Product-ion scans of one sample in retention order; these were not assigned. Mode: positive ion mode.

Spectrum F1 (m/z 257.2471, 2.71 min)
```text
[240.149, 100];
[227.147, 95];
[85.101, 89];
[239.130, 78];
[221.221, 74];
[125.098, 9]
```

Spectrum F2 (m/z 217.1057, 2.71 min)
```text
[217.106, 100];
[105.068, 39];
[123.079, 37];
[202.144, 34];
[191.010, 32];
[181.033, 31];
[182.051, 31];
[165.120, 30];
[125.094, 27];
[186.925, 24];
[194.951, 21];
[135.078, 13]
```

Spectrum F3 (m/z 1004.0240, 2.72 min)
```text
[943.977, 100];
[831.530, 49];
[500.567, 40];
[789.984, 37];
[157.079, 37];
[945.991, 35];
[446.933, 33];
[413.914, 32];
[704.968, 32];
[503.016, 30];
[544.942, 30];
[523.076, 29];
[944.988, 29];
[408.227, 28];
[870.898, 24];
[337.117, 23];
[760.987, 23];
[207.070, 22];
[606.707, 22];
[779.970, 22];
[419.792, 21];
[833.870, 20];
[938.114, 20];
[530.760, 19];
[107.064, 18];
[455.030, 18];
[710.744, 18];
[676.950, 17];
[566.977, 14];
[860.872, 14];
[141.093, 13];
[821.727, 10];
[631.008, 7];
[946.315, 7];
[364.354, 4]
```

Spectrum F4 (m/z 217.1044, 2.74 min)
```text
[176.935, 100];
[199.030, 86];
[193.118, 75];
[157.084, 71];
[199.994, 62];
[197.013, 60];
[210.774, 10]
```

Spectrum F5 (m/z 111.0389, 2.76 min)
```text
[99.012, 100];
[88.025, 60];
[108.015, 45];
[87.004, 38];
[108.913, 22];
[107.021, 13]
```

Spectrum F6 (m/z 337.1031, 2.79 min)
```text
[337.104, 100];
[89.060, 45];
[272.985, 39];
[186.993, 37];
[311.198, 36];
[299.068, 35];
[278.090, 32];
[319.277, 32];
[182.083, 29];
[248.013, 28];
[254.060, 23]
```

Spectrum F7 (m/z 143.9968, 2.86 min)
```text
[84.977, 100];
[125.987, 73];
[143.996, 67];
[104.005, 57];
[84.956, 53];
[102.082, 30];
[109.911, 23];
[140.862, 15]
```

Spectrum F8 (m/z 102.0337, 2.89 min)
```text
[88.022, 100];
[97.027, 75];
[96.989, 33];
[79.018, 31];
[81.014, 29]
```

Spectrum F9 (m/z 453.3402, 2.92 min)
```text
[453.343, 100];
[435.331, 23];
[275.144, 11];
[336.229, 11];
[302.918, 11];
[211.155, 11];
[268.999, 11];
[228.173, 11];
[272.952, 11];
[209.165, 9];
[326.277, 9];
[451.260, 9];
[337.238, 9];
[421.019, 9];
[192.144, 8];
[210.147, 8];
[388.230, 8];
[436.343, 8];
[175.052, 8];
[182.154, 8];
[327.295, 7];
[234.048, 7];
[341.236, 7];
[226.190, 7];
[273.100, 7];
[335.149, 7];
[417.303, 6];
[433.068, 6];
[338.235, 6];
[431.819, 6];
[368.984, 5];
[270.972, 4];
[207.144, 2];
[212.034, 2]
```

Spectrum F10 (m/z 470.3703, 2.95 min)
```text
[453.341, 100];
[435.326, 23];
[454.340, 22];
[210.153, 19];
[326.279, 18];
[336.236, 15];
[209.161, 15];
[229.075, 14];
[211.155, 14];
[182.152, 13];
[210.177, 13];
[366.951, 12];
[426.424, 12];
[100.121, 12];
[377.247, 11];
[455.349, 11];
[309.212, 10];
[430.251, 10];
[413.263, 10];
[453.397, 9];
[367.023, 9];
[343.303, 9];
[337.223, 8];
[308.762, 8];
[451.487, 8];
[437.015, 7];
[383.007, 6];
[436.342, 5];
[408.026, 5];
[451.069, 5];
[454.169, 5];
[453.873, 4];
[454.542, 4];
[226.183, 3];
[455.709, 3];
[453.479, 2]
```

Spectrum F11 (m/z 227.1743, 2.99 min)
```text
[227.175, 100];
[213.177, 53];
[141.112, 29];
[151.038, 24];
[199.181, 21];
[100.115, 19];
[210.155, 16];
[200.185, 15];
[105.033, 14];
[211.164, 14];
[102.118, 13];
[114.089, 13];
[135.124, 13];
[113.077, 12];
[182.156, 12];
[168.956, 11];
[199.216, 11];
[164.156, 11];
[179.030, 10];
[111.044, 10];
[218.165, 10];
[183.150, 9];
[210.139, 9];
[110.101, 9];
[203.056, 8];
[174.902, 8];
[210.148, 8];
[140.994, 8];
[163.072, 8];
[83.114, 8]
```

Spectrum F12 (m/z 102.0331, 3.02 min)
```text
[79.016, 100];
[88.022, 48];
[97.027, 41];
[80.017, 40];
[79.077, 12]
```

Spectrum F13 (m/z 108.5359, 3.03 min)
```text
[87.004, 100];
[96.008, 91];
[98.014, 47];
[100.017, 46];
[89.870, 14]
```

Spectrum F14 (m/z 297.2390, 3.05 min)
```text
[297.240, 100];
[113.096, 33];
[256.038, 32];
[255.199, 31];
[97.059, 27];
[200.894, 25];
[165.094, 23];
[267.023, 22];
[275.259, 19];
[237.222, 18];
[294.967, 17];
[257.245, 13];
[154.162, 10];
[237.103, 10];
[182.021, 3]
```

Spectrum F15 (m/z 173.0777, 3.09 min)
```text
[173.077, 100];
[152.059, 34];
[153.960, 33];
[161.038, 33];
[150.029, 32];
[156.989, 29];
[138.933, 21];
[113.132, 21];
[131.851, 14]
```

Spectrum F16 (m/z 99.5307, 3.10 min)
```text
[88.024, 100];
[87.003, 98];
[79.017, 55]
```

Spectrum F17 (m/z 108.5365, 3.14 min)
```text
[98.512, 100];
[97.511, 51];
[98.628, 22];
[100.194, 21];
[96.822, 20];
[96.576, 13];
[96.449, 12]
```

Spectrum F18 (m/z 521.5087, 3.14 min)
```text
[507.503, 100];
[344.184, 64];
[229.939, 49];
[407.745, 45];
[339.231, 44];
[340.044, 41];
[498.497, 39];
[362.925, 38];
[438.900, 38];
[337.103, 37];
[460.163, 37];
[157.084, 36];
[359.238, 33];
[465.222, 33];
[516.504, 33];
[235.053, 29];
[517.014, 28];
[479.162, 24];
[498.749, 21];
[483.143, 18];
[502.085, 10]
```

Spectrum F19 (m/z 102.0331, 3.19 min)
```text
[79.017, 100];
[88.024, 56];
[102.033, 43];
[88.042, 22]
```

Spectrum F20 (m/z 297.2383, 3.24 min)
```text
[297.237, 100];
[185.081, 40];
[272.995, 39];
[209.065, 38];
[161.002, 36];
[194.045, 36];
[215.919, 36];
[139.116, 30];
[212.950, 29];
[209.972, 29];
[277.109, 29];
[161.058, 28];
[257.258, 24];
[279.115, 20];
[287.881, 19];
[209.117, 19];
[212.909, 18];
[283.179, 10];
[261.915, 7]
```

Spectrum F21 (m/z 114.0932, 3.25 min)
```text
[114.090, 100];
[87.045, 52]
```

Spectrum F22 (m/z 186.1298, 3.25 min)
```text
[163.116, 100];
[182.134, 61];
[181.124, 53];
[116.953, 50];
[165.117, 50];
[98.104, 50];
[145.999, 45];
[84.958, 44];
[168.107, 43];
[125.027, 41];
[145.102, 41];
[117.961, 40];
[126.948, 38];
[145.810, 9];
[115.996, 6]
```

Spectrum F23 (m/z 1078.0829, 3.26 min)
```text
[157.084, 100];
[795.986, 19];
[159.053, 17];
[112.033, 16];
[921.975, 15];
[172.095, 15];
[997.052, 14];
[695.625, 14];
[906.922, 14];
[490.015, 13];
[112.047, 13];
[934.331, 13];
[937.256, 12];
[671.411, 12];
[924.222, 11];
[1036.006, 11];
[1056.971, 11];
[600.115, 11];
[813.185, 11];
[897.434, 11];
[488.665, 9];
[244.279, 9];
[581.732, 9];
[597.575, 8];
[945.026, 8];
[724.613, 7];
[1001.023, 7];
[848.296, 5];
[741.828, 4]
```

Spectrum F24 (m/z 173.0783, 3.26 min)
```text
[154.973, 100];
[135.004, 99];
[149.944, 89];
[76.085, 87];
[75.022, 83];
[132.003, 83];
[131.106, 80];
[132.965, 73];
[113.001, 61]
```

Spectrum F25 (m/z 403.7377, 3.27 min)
```text
[133.086, 100];
[395.228, 64];
[257.150, 46];
[111.075, 44];
[351.727, 43];
[199.126, 41];
[80.053, 40];
[163.067, 40];
[384.736, 39];
[345.185, 38];
[89.059, 38];
[326.852, 38];
[395.720, 38];
[177.112, 36];
[365.133, 36];
[367.888, 33];
[403.734, 33];
[298.165, 31];
[297.085, 28];
[149.056, 28];
[281.098, 27];
[254.127, 26];
[265.162, 25];
[321.074, 19];
[243.817, 16];
[382.206, 15];
[398.948, 15];
[354.211, 9];
[305.160, 8]
```

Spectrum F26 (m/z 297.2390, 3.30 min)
```text
[297.235, 100];
[229.057, 25];
[123.118, 20];
[164.916, 18];
[295.234, 15];
[267.992, 14];
[274.920, 14];
[283.175, 13];
[139.116, 13];
[275.259, 11];
[226.216, 11];
[281.996, 9];
[194.083, 4]
```

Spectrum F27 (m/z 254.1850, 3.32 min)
```text
[254.185, 100];
[132.103, 58];
[205.152, 45];
[217.188, 37];
[212.987, 36];
[149.110, 34];
[175.096, 34];
[251.109, 30];
[236.998, 28];
[209.989, 22];
[183.141, 21];
[239.149, 17];
[215.026, 17]
```

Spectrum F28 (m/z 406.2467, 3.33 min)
```text
[177.109, 100];
[371.221, 66];
[288.057, 56];
[97.102, 50];
[177.128, 50];
[322.989, 48];
[132.986, 47];
[133.088, 47];
[134.100, 46];
[345.188, 46];
[98.954, 43];
[220.952, 41];
[224.205, 38];
[222.100, 36];
[383.236, 36];
[281.085, 34];
[310.185, 32];
[323.161, 31];
[370.233, 31];
[371.332, 25];
[385.220, 17];
[96.090, 14];
[312.961, 8];
[174.208, 5]
```

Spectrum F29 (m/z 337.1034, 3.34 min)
```text
[337.105, 100];
[151.114, 53];
[288.972, 48];
[125.040, 42];
[319.288, 40];
[133.082, 39];
[285.038, 33];
[137.128, 31];
[317.224, 31];
[257.143, 28];
[280.182, 26];
[200.914, 23];
[292.245, 18];
[264.069, 14];
[319.782, 13];
[263.994, 11]
```

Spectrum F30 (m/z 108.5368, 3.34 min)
```text
[98.511, 100];
[87.006, 39];
[89.511, 30];
[98.628, 13];
[98.899, 12]
```

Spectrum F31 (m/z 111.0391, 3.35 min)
```text
[87.005, 100];
[96.008, 99];
[99.012, 87];
[109.044, 60];
[97.028, 59];
[106.034, 51];
[97.010, 50];
[102.039, 35]
```

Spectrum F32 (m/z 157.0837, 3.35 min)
```text
[157.080, 100];
[156.064, 50];
[156.096, 35]
```

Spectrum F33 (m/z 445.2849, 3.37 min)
```text
[188.101, 100];
[439.244, 66];
[309.191, 50];
[175.096, 49];
[232.124, 49];
[102.068, 47];
[164.961, 46];
[401.192, 42];
[310.038, 41];
[436.774, 40];
[214.065, 37];
[428.265, 37];
[437.784, 37];
[313.091, 36];
[89.058, 35];
[254.136, 35];
[392.031, 35];
[188.060, 35];
[133.089, 34];
[243.146, 34];
[437.273, 34];
[377.062, 33];
[177.112, 32];
[443.250, 32];
[401.973, 31];
[428.780, 31];
[297.160, 30];
[373.238, 29];
[384.997, 29];
[233.082, 29];
[218.098, 27];
[239.032, 27];
[387.192, 26];
[403.186, 24];
[323.121, 19];
[311.205, 17]
```

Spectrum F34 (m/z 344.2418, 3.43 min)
```text
[344.243, 100];
[132.102, 16];
[279.261, 11];
[181.127, 10];
[201.111, 10];
[163.074, 10];
[251.204, 10];
[256.076, 9];
[267.043, 8];
[239.170, 8];
[240.165, 8];
[302.063, 8];
[287.079, 7];
[155.010, 7];
[328.868, 7];
[260.967, 6];
[141.968, 6];
[203.067, 6];
[290.217, 6];
[303.111, 6];
[217.866, 5];
[293.167, 5];
[133.098, 5];
[191.007, 5];
[309.227, 4];
[303.187, 4];
[285.290, 4];
[293.041, 2]
```

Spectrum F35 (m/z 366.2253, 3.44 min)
```text
[132.101, 100];
[366.225, 78];
[307.383, 71];
[293.205, 51];
[140.070, 50];
[251.182, 42];
[279.152, 41];
[364.275, 34];
[209.028, 32];
[301.014, 31];
[340.869, 31];
[319.025, 27];
[331.219, 26];
[281.128, 15];
[230.968, 5];
[292.827, 5]
```

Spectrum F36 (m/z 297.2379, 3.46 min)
```text
[297.240, 100];
[247.155, 61];
[275.254, 61];
[97.098, 56];
[151.112, 54];
[81.071, 53];
[274.030, 49];
[87.043, 48];
[272.929, 48];
[123.107, 46];
[250.980, 44];
[247.118, 41];
[257.242, 40];
[256.261, 30];
[285.048, 30];
[219.047, 25];
[208.253, 5]
```

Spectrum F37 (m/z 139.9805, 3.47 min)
```text
[82.025, 100];
[102.969, 73];
[97.976, 60];
[139.981, 44];
[126.966, 42];
[97.958, 41];
[116.965, 41];
[83.081, 35];
[80.939, 32];
[95.046, 31];
[124.126, 17]
```

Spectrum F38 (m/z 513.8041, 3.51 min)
```text
[133.086, 100];
[513.800, 44];
[505.790, 41];
[89.059, 41];
[219.124, 32];
[177.110, 29];
[512.261, 29];
[189.070, 27];
[164.105, 27];
[222.139, 27];
[166.090, 26];
[232.133, 26];
[98.990, 24];
[505.556, 23];
[146.093, 22];
[505.287, 22];
[483.782, 22];
[202.974, 20];
[254.130, 20];
[296.941, 20];
[364.153, 20];
[199.131, 19];
[399.029, 18];
[446.147, 18];
[397.248, 18];
[313.197, 17];
[374.857, 17];
[469.304, 16];
[506.576, 16];
[476.155, 16];
[456.201, 15];
[458.067, 15];
[353.097, 15];
[191.098, 15];
[317.217, 15];
[377.305, 15]
```

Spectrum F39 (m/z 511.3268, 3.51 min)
```text
[502.802, 100];
[143.055, 86];
[133.087, 79];
[188.101, 74];
[177.108, 68];
[494.978, 67];
[309.692, 64];
[197.016, 62];
[297.232, 62];
[287.180, 58];
[446.126, 55];
[503.306, 55];
[371.117, 52];
[486.233, 52];
[502.838, 51];
[404.492, 50];
[468.702, 50];
[479.240, 50];
[331.187, 49];
[236.852, 48];
[445.023, 48];
[89.060, 46];
[494.832, 42];
[505.784, 42];
[306.983, 41];
[358.933, 37];
[334.048, 35];
[509.202, 35];
[511.326, 35];
[243.094, 33];
[331.227, 33];
[429.278, 32];
[383.669, 30];
[378.337, 28];
[383.365, 20];
[509.112, 20]
```

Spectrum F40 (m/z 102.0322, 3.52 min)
```text
[88.022, 100];
[97.028, 79];
[79.019, 68];
[89.025, 39];
[90.017, 34];
[85.022, 34];
[84.958, 15]
```

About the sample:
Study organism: Homo sapiens
MS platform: maXis
Preparation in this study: Products extracted in 50:50 ethanol/water, dried, resuspended with internal standards (fluconazole, amitriptyline); UPLC C18 column, maXis Q-TOF, positive ESI, data-dependent MS/MS, m/z 80-2000.
Method: UPLC-Q-TOF maXis positive mode
Material: personal beauty product
Project: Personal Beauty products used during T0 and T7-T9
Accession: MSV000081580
